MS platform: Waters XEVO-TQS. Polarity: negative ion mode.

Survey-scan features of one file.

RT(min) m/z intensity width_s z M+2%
8.46 459.727 7.4e7 18 - -
8.46 460.303 7.0e7 16 - -
8.46 460.431 6.7e7 18 - -
8.46 459.983 6.6e7 18 - -
8.46 460.367 6.4e7 18 - -
8.46 460.239 6.3e7 18 - -
8.46 459.791 6.3e7 18 - -
8.46 459.855 6.3e7 18 - -
8.46 459.919 6.2e7 16 - -
8.46 460.047 6.1e7 18 - -
8.46 460.495 6.0e7 16 - -
8.46 460.175 5.9e7 18 - -
8.46 460.111 5.6e7 18 - -
8.46 460.559 5.0e7 18 - -
8.46 460.623 4.7e7 16 - -
8.46 458.766 4.3e7 18 - -
8.46 460.687 3.4e7 14 - -
8.46 157.632 3.1e7 98 - -
8.46 155.390 2.8e7 118 - -
8.46 156.159 2.5e7 106 - -
8.46 460.751 2.4e7 14 - -
8.46 155.326 1.9e7 108 - -
8.46 460.879 1.9e7 16 - -
8.46 247.857 1.8e7 84 - -
8.46 461.071 1.5e7 14 - -
8.46 460.943 1.4e7 14 - -
8.46 461.263 1.4e7 14 - -
8.46 461.199 1.4e7 16 - -
8.46 461.327 1.3e7 16 - -
8.46 461.135 1.3e7 16 - -
8.46 224.677 1.3e7 90 - -
8.46 461.520 1.2e7 14 - -
8.46 461.391 1.2e7 12 - -
8.46 257.718 1.1e7 75 - -
8.46 254.004 1.1e7 45 - -
8.46 253.492 1.0e7 39 - -
8.46 147.258 1.0e7 12 - -
8.46 253.556 1.0e7 63 - -
8.50 156.031 3.5e7 88 - -
8.50 157.760 3.1e7 92 - -
8.50 157.440 2.4e7 106 - -
8.50 158.144 2.1e7 90 - -
8.50 156.223 1.6e7 94 - -
8.50 158.208 1.5e7 110 - -
8.50 225.061 1.1e7 114 - -
8.50 159.681 1.0e7 86 - -
8.53 155.647 3.8e7 90 - -
8.53 157.696 3.6e7 90 - -
8.53 157.888 3.4e7 94 - -
8.53 157.952 3.1e7 102 - -
8.53 157.824 3.0e7 90 - -
8.53 158.080 2.6e7 90 - -
8.53 157.376 2.1e7 98 - -
8.53 253.748 1.4e7 55 - -
8.53 253.620 1.3e7 41 - -
8.53 159.873 1.2e7 77 - -
8.53 253.684 1.1e7 55 - -
8.53 159.937 1.1e7 86 - -
8.56 157.568 2.8e7 90 - -
8.56 410.363 1.3e7 51 - -
8.56 395.701 1.1e7 49 - -
8.63 155.583 3.9e7 96 - -
8.63 155.454 3.2e7 108 - -
8.63 409.851 1.4e7 51 - -
8.63 396.278 1.3e7 53 - -
8.63 159.745 1.3e7 86 - -
8.63 160.001 1.2e7 110 - -
8.67 410.043 1.4e7 55 - -
8.67 226.662 1.1e7 104 - -
8.67 297.866 1.1e7 43 - -
8.70 339.101 9.7e7 49 - -
8.70 339.357 9.6e7 49 - -
8.70 340.382 1.9e7 49 - -
8.70 410.235 1.6e7 49 - -
8.70 298.378 1.3e7 41 - -
8.70 409.723 1.2e7 49 - -
8.70 396.342 1.1e7 55 - -
8.70 410.491 1.0e7 49 - -
8.70 312.913 1.0e7 51 - -
8.73 325.143 1.3e8 53 - -
8.73 325.271 1.3e8 53 - -
8.73 338.653 2.9e7 47 - -
8.73 312.401 2.9e7 47 - -
8.73 340.189 2.3e7 49 - -
8.73 339.869 2.0e7 49 - -
8.73 409.979 1.4e7 51 - -
8.73 396.086 1.3e7 47 - -
8.73 395.893 1.2e7 51 - -
8.77 325.207 1.3e8 53 - -
8.77 338.845 6.7e7 49 - -
8.77 326.423 3.3e7 49 - -
8.77 326.615 1.7e7 45 - -
8.77 338.589 1.3e7 47 - -
8.77 396.022 1.2e7 51 - -
8.77 340.638 9.9e6 51 - -
8.80 325.079 1.3e8 53 - -
8.80 325.591 7.5e7 49 - -
8.80 297.226 5.8e7 47 - -
8.80 338.717 4.7e7 49 - -
8.80 326.103 4.0e7 47 - -
8.80 325.911 3.6e7 47 - -
8.80 312.465 2.5e7 49 - -
8.80 340.254 2.0e7 51 - -
8.80 340.446 1.9e7 49 - -
8.80 326.743 1.3e7 49 - -
8.80 297.674 1.1e7 49 - -
8.80 341.150 1.0e7 45 - -
8.84 325.335 1.3e8 53 - -
8.84 325.015 1.3e8 53 - -
8.84 324.887 1.3e8 49 - -
8.84 324.630 5.7e7 47 - -
8.84 325.655 4.6e7 49 - -
8.84 168.966 4.5e7 63 - -
8.84 168.710 4.3e7 65 - -
8.84 326.295 4.0e7 49 - -
8.84 326.231 3.9e7 49 - -
8.84 168.646 3.8e7 69 - -
8.84 324.566 1.9e7 47 - -
8.84 326.936 1.6e7 49 - -
8.84 410.171 1.5e7 53 - -
8.84 327.128 1.4e7 49 - -
8.84 410.299 1.4e7 53 - -
8.84 327.448 1.4e7 43 - -
8.84 313.361 1.3e7 49 - -
8.84 313.169 1.1e7 51 - -
8.84 410.427 1.1e7 53 - -
8.84 327.512 1.0e7 47 - -
8.87 311.056 1.3e8 47 - -
8.87 311.120 1.3e8 47 - -
8.87 324.823 1.3e8 49 - -
8.87 310.928 1.3e8 47 - -
8.87 310.992 1.3e8 47 - -
8.87 310.864 1.3e8 47 - -
8.87 324.695 9.3e7 47 - -
8.87 311.568 6.9e7 47 - -
8.87 169.030 4.9e7 63 - -
8.87 168.902 4.5e7 67 - -
8.87 326.039 4.0e7 47 - -
8.87 169.094 4.0e7 67 - -
8.87 169.158 3.7e7 67 - -
8.87 325.847 3.4e7 47 - -
8.87 168.518 3.4e7 69 - -
8.87 312.081 3.1e7 47 - -
8.87 168.454 2.8e7 59 - -
8.87 311.761 2.8e7 47 - -
8.87 312.529 2.0e7 51 - -
8.87 327.000 1.5e7 49 - -
8.87 340.574 1.2e7 49 - -
8.87 169.415 1.1e7 59 - -
8.87 395.765 1.0e7 53 - -
8.90 311.248 1.3e8 49 - -
8.90 61.955 6.0e7 47 - -
8.90 297.034 5.6e7 47 - -
8.90 297.098 5.5e7 47 - -
8.90 62.083 5.4e7 49 - -
8.90 296.841 5.0e7 47 - -
8.90 296.777 4.4e7 47 - -
8.90 312.145 3.7e7 47 - -
8.90 325.783 3.5e7 49 - -
8.90 297.482 3.4e7 47 - -
8.90 312.273 3.3e7 47 - -
8.90 296.649 3.1e7 47 - -
8.90 297.546 2.2e7 47 - -
8.90 339.805 1.9e7 49 - -
8.90 247.601 1.9e7 77 - -
8.90 169.351 1.9e7 67 - -
8.90 248.049 1.7e7 75 - -
8.90 296.585 1.6e7 47 - -
8.90 313.041 1.3e7 49 - -
8.90 396.150 1.3e7 49 - -
8.90 248.113 1.3e7 75 - -
8.90 313.233 1.3e7 49 - -
8.90 312.657 1.2e7 51 - -
8.90 135.923 1.1e7 41 - -
8.94 325.143 1.3e8 53 - -
8.94 310.800 1.2e8 47 - -
8.94 168.582 4.0e7 69 - -
8.94 339.741 2.0e7 49 - -
8.94 339.997 2.0e7 49 - -
8.94 247.665 1.9e7 75 - -
8.94 247.985 1.8e7 77 - -
8.94 247.537 1.6e7 84 - -
8.94 410.107 1.5e7 53 - -
8.94 312.849 1.1e7 55 - -
8.94 248.177 1.0e7 61 - -
8.94 249.906 1.0e7 47 - -
8.94 396.406 9.9e6 47 - -
8.97 325.399 1.3e8 49 - -
8.97 310.736 9.9e7 47 - -
8.97 310.672 7.6e7 49 - -
8.97 338.781 6.1e7 47 - -
8.97 297.162 5.5e7 47 - -
8.97 296.906 5.5e7 47 - -
8.97 296.970 5.4e7 47 - -
8.97 61.635 4.8e7 49 - -
8.97 325.719 3.8e7 47 - -
8.97 326.359 3.8e7 49 - -
8.97 296.713 3.7e7 47 - -
8.97 339.613 3.6e7 49 - -
8.97 340.126 2.5e7 49 - -
8.97 247.793 2.1e7 82 - -
8.97 339.933 1.9e7 49 - -
8.97 312.593 1.7e7 47 - -
8.97 409.915 1.5e7 51 - -
8.97 327.320 1.5e7 47 - -
8.97 409.787 1.4e7 49 - -
8.97 327.384 1.4e7 49 - -
8.97 326.807 1.3e7 49 - -
8.97 297.930 1.2e7 43 - -
8.97 297.994 1.1e7 47 - -
9.01 325.335 1.3e8 53 - -
9.01 325.015 1.3e8 53 - -
9.01 339.165 1.0e8 49 - -
9.01 339.037 9.8e7 49 - -
9.01 339.293 9.7e7 49 - -
9.01 339.229 9.4e7 49 - -
9.01 338.973 8.7e7 49 - -
9.01 339.421 8.5e7 49 - -
9.01 338.909 8.0e7 49 - -
9.01 339.485 7.5e7 47 - -
9.01 339.549 5.7e7 49 - -
9.01 61.827 5.6e7 45 - -
9.01 61.763 5.3e7 49 - -
9.01 62.147 5.1e7 49 - -
9.01 297.290 4.9e7 49 - -
9.01 168.774 4.4e7 67 - -
9.01 169.222 3.6e7 65 - -
9.01 326.487 2.9e7 47 - -
9.01 62.275 2.8e7 43 - -
9.01 339.677 2.5e7 49 - -
9.01 326.551 2.4e7 47 - -
9.01 327.192 1.7e7 47 - -
9.01 297.610 1.6e7 49 - -
9.01 313.105 1.5e7 47 - -
9.01 326.679 1.4e7 49 - -
9.01 298.122 1.3e7 41 - -
9.01 313.297 1.3e7 49 - -
9.01 312.977 1.3e7 49 - -
9.01 298.058 1.3e7 41 - -
9.01 298.250 1.2e7 41 - -
9.01 249.842 1.2e7 61 - -
9.01 312.721 1.1e7 53 - -
9.01 312.785 1.1e7 53 - -
9.01 126.893 1.1e7 37 - -
9.01 159.809 1.1e7 77 - -
9.04 311.184 1.3e8 49 - -
9.04 311.312 1.3e8 47 - -
9.04 311.376 1.3e8 47 - -
9.04 311.440 1.3e8 47 - -
9.04 324.759 1.2e8 49 - -
9.04 325.527 1.1e8 47 - -
9.04 311.504 9.3e7 47 - -
9.04 61.891 5.8e7 47 - -
9.04 62.019 5.4e7 47 - -
9.04 61.699 5.0e7 45 - -
9.04 168.838 4.6e7 63 - -
9.04 310.608 4.5e7 49 - -
9.04 311.632 4.5e7 47 - -
9.04 326.167 4.1e7 47 - -
9.04 325.975 4.0e7 47 - -
9.04 61.507 3.4e7 47 - -
9.04 311.697 3.3e7 47 - -
9.04 311.953 3.2e7 47 - -
9.04 312.337 3.2e7 45 - -
9.04 312.017 3.1e7 47 - -
9.04 311.825 2.9e7 47 - -
9.04 311.889 2.8e7 47 - -
9.04 340.061 2.1e7 51 - -
9.04 327.064 1.6e7 47 - -
9.04 340.510 1.5e7 49 - -
9.04 326.871 1.5e7 49 - -
9.04 247.473 1.4e7 94 - -
9.04 247.409 1.4e7 84 - -
9.04 310.544 1.3e7 39 - -
9.04 298.186 1.3e7 47 - -
9.04 395.958 1.2e7 51 - -
9.04 298.314 1.1e7 49 - -
9.04 297.738 1.1e7 45 - -
9.04 159.617 1.1e7 88 - -
9.04 126.957 1.1e7 39 - -
9.04 249.778 1.0e7 71 - -
9.04 249.522 1.0e7 80 - -
9.04 249.970 1.0e7 65 - -
9.07 325.271 1.3e8 53 - -
9.07 324.951 1.3e8 51 - -
9.07 325.463 1.3e8 49 - -
9.07 297.354 5.5e7 47 - -
9.07 62.211 4.3e7 45 - -
9.07 297.418 4.3e7 49 - -
9.07 61.571 3.9e7 49 - -
9.07 312.209 3.3e7 47 - -
9.07 169.287 2.8e7 65 - -
9.07 340.318 2.2e7 49 - -
9.07 61.443 2.1e7 45 - -
9.07 247.921 2.0e7 75 - -
9.07 327.256 1.4e7 49 - -
9.07 313.425 1.3e7 49 - -
9.07 396.214 1.1e7 51 - -
9.11 699.487 1.6e7 14 - -
9.11 699.039 1.5e7 18 - -
9.11 699.615 1.4e7 16 - -
9.11 700.191 1.2e7 12 - -
9.11 700.384 1.2e7 12 - -
9.11 699.999 1.1e7 10 - -
9.11 700.127 1.1e7 12 - -
9.11 700.255 1.1e7 14 - -
9.11 700.319 1.0e7 12 - -
9.11 700.512 1.0e7 14 - -
9.14 699.423 1.9e7 18 - -
9.14 699.295 1.6e7 14 - -
9.14 699.359 1.6e7 14 - -
9.14 699.551 1.5e7 14 - -
9.14 699.103 1.5e7 18 - -
9.14 699.167 1.5e7 14 - -
9.14 699.231 1.4e7 14 - -
9.14 699.679 1.3e7 12 - -
9.14 700.063 1.2e7 10 - -
9.21 164.804 2.4e7 8 - -
9.21 164.996 2.3e7 8 - -
9.21 164.740 2.3e7 8 - -
9.21 164.548 2.2e7 8 - -
9.21 164.932 2.2e7 8 - -
9.21 164.612 2.1e7 8 - -
9.21 166.853 2.0e7 8 - -
9.21 164.676 2.0e7 8 - -
9.21 165.060 2.0e7 8 - -
9.21 164.868 2.0e7 8 - -
9.21 166.789 2.0e7 8 - -
9.21 165.124 1.8e7 8 - -
9.21 165.188 1.8e7 8 - -
9.21 166.469 1.7e7 8 - -
9.21 167.045 1.7e7 8 - -
9.21 164.484 1.7e7 8 - -
9.21 166.725 1.6e7 8 - -
9.21 166.917 1.6e7 8 - -
9.21 166.661 1.6e7 8 - -
9.21 166.405 1.6e7 6 - -
9.21 167.109 1.5e7 8 - -
9.21 166.533 1.4e7 8 - -
9.21 164.420 1.3e7 8 - -
9.21 167.173 1.3e7 8 - -
9.24 264.954 2.8e7 10 - -
9.24 265.018 2.7e7 12 - -
9.24 264.890 2.5e7 12 - -
9.24 265.146 1.8e7 8 - -
9.31 232.745 4.1e7 14 - -
9.31 134.642 4.1e7 10 - -
9.31 232.553 3.9e7 14 - -
9.31 134.834 3.7e7 24 - -
9.31 134.706 3.4e7 12 - -
9.31 132.785 3.4e7 10 - -
9.31 132.593 3.3e7 18 - -
9.31 132.913 3.3e7 10 - -
9.31 132.721 3.2e7 12 - -
9.31 135.026 3.2e7 12 - -
9.31 132.977 3.2e7 20 - -
9.31 133.041 3.1e7 12 - -
9.31 232.361 3.0e7 16 - -
9.31 132.465 2.9e7 10 - -
9.31 134.386 2.7e7 10 - -
9.31 134.450 2.7e7 10 - -
9.31 230.888 2.7e7 14 - -
9.31 132.401 2.5e7 10 - -
9.31 133.169 1.9e7 12 - -
9.31 255.733 1.9e7 22 - -
9.31 235.115 1.8e7 20 - -
9.31 134.322 1.8e7 10 - -
9.31 230.312 1.6e7 16 - -
9.31 136.883 1.5e7 14 - -
9.31 136.755 1.5e7 20 - -
9.31 232.233 1.4e7 16 - -
9.31 136.563 1.2e7 22 - -
9.31 257.910 1.2e7 22 - -
9.31 253.684 1.2e7 18 - -
9.31 236.651 1.2e7 12 - -
9.31 137.075 1.2e7 14 - -
9.31 136.499 1.2e7 16 - -
9.31 236.459 1.1e7 12 - -
9.31 236.972 1.1e7 16 - -
9.31 257.654 1.1e7 18 - -
9.31 231.145 1.0e7 10 - -
9.31 236.908 1.0e7 16 - -
9.31 236.780 1.0e7 18 - -
9.31 257.846 1.0e7 22 - -
9.31 133.233 9.9e6 12 - -
9.35 174.794 7.2e7 8 - -
9.35 174.922 7.1e7 8 - -
9.35 174.730 7.0e7 6 - -
9.35 174.986 6.9e7 8 - -
9.35 175.050 6.8e7 6 - -
9.35 174.666 6.8e7 6 - -
9.35 174.858 6.5e7 10 - -
9.35 174.602 6.0e7 8 - -
9.35 175.114 5.8e7 10 - -
9.35 175.178 5.8e7 8 - -
9.35 174.538 5.5e7 6 - -
9.35 174.474 5.0e7 6 - -
9.35 175.242 4.8e7 6 - -
9.35 232.809 4.2e7 14 - -
9.35 232.938 4.0e7 14 - -
